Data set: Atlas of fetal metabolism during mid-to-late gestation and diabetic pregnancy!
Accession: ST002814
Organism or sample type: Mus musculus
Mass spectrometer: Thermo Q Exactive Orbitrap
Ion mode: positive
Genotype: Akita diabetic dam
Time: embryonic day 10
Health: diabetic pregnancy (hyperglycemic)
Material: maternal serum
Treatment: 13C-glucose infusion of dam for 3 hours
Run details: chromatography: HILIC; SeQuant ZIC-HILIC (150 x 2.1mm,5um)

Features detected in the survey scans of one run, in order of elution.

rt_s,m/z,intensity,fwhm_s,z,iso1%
1315,134.0808,5.5e3,91,-,-
1315,152.0702,4.5e3,55,-,-
1319,203.9929,1.8e4,250,-,-
1319,143.0299,1.3e4,314,-,-
1319,212.1381,1.2e4,55,-,-
1319,212.1151,9.8e3,132,-,-
1319,212.0775,8.8e3,258,-,-
1319,114.0550,6.7e3,318,-,-
1319,191.1101,6.1e3,311,-,-
1319,421.3205,4.7e3,139,-,-
1319,150.0263,4.5e3,52,-,-
1319,284.2937,4.5e3,77,-,-
1319,138.0546,4.5e3,35,-,-
1319,321.9115,4.3e3,42,-,-
1319,232.1174,4.1e3,24,-,-
1319,198.1119,4.1e3,34,-,-
1319,234.2059,4.0e3,63,-,-
1322,212.1280,4.1e4,126,-,-
1322,195.9824,3.4e4,300,-,-
1322,212.1050,3.1e4,55,-,-
1322,337.9391,1.2e4,246,-,-
1322,180.0614,1.2e4,264,-,-
1322,212.1081,1.1e4,297,-,-
1322,212.1111,8.4e3,108,-,-
1322,138.0702,6.3e3,250,-,-
1322,164.0243,5.5e3,143,-,-
1322,96.0238,4.8e3,122,-,-
1322,206.9430,4.3e3,27,-,-
1326,174.0005,3.5e4,285,-,-
1326,274.9930,3.1e4,281,-,-
1326,118.0502,5.1e3,172,-,-
1326,381.9284,4.8e3,44,-,-
1326,288.1948,3.9e3,38,-,-
1329,165.0673,2.8e4,307,-,-
1329,188.0238,5.9e3,164,-,-
1329,182.0285,5.3e3,189,-,-
1329,188.0914,5.3e3,101,-,-
1329,145.0491,5.3e3,253,-,-
1329,118.0722,4.5e3,80,-,-
1329,218.9836,4.1e3,21,-,-
1332,212.0138,4.5e4,38,-,-
1332,162.0449,1.1e4,275,-,-
1332,108.0809,4.5e3,27,-,-
1332,159.0073,4.4e3,27,-,-
1332,277.1982,4.3e3,52,-,-
1336,403.9364,1.7e4,250,-,-
1336,277.9725,7.4e3,239,-,-
1336,342.1687,5.4e3,282,-,-
1336,299.9552,4.5e3,69,-,-
1336,278.9270,3.5e3,34,-,-
1339,247.9823,3.0e4,271,-,-
1339,212.1784,2.9e4,14,-,-
1339,121.0188,2.8e4,254,-,-
1339,201.9930,4.9e3,183,-,-
1339,198.0162,4.7e3,90,-,-
1339,139.9818,4.1e3,27,-,-
1343,173.0165,3.7e4,268,-,-
1343,156.0023,1.4e4,265,-,-
1343,124.0435,7.8e3,300,-,-
1343,215.9732,7.0e3,265,-,-
1343,167.0492,5.6e3,150,-,-
1343,259.0198,4.8e3,161,-,-
1346,166.0640,3.4e4,310,-,-
1346,168.0433,2.2e4,278,-,-
1346,325.9593,1.6e4,239,-,-
1346,269.0035,1.5e4,250,-,-
1346,95.0398,1.4e4,236,-,-
1346,125.0193,1.0e4,261,-,-
1346,281.9696,1.0e4,239,-,-
1346,195.9768,8.8e3,150,-,-
1346,186.0356,7.1e3,178,-,-
1346,415.9154,6.4e3,240,-,-
1346,257.9855,6.2e3,243,-,-
1346,260.9423,5.7e3,175,-,-
1346,244.1169,5.4e3,276,-,-
1346,140.0665,4.5e3,24,-,-
1346,91.0540,3.7e3,31,-,-
1350,212.0621,4.3e4,96,-,-
1350,180.0439,1.4e4,303,-,-
1350,437.9235,1.4e4,253,-,-
1350,139.0291,1.2e4,197,-,-
1350,199.0408,7.4e3,221,-,-
1350,260.9967,6.5e3,222,-,-
1350,352.9701,5.9e3,225,-,-
1350,201.0293,5.8e3,215,-,-
1350,207.0726,5.6e3,218,-,-
1350,459.9061,5.0e3,72,-,-
1350,220.1770,4.7e3,315,-,-
1353,239.1482,5.6e3,318,-,-
1353,196.1174,4.9e3,250,-,-
1357,182.0232,3.1e4,300,-,-
1357,140.9968,1.0e4,229,-,-
1357,240.9972,6.9e3,214,-,-
1360,164.0664,2.3e5,314,-,-
1360,166.0458,1.5e5,318,1,11
1360,141.0506,1.0e5,314,1,11
1360,139.0176,7.5e4,314,-,-
1360,97.9916,2.4e4,303,-,-
1360,312.9991,2.4e4,196,1,24
1360,225.0198,1.7e4,221,-,-
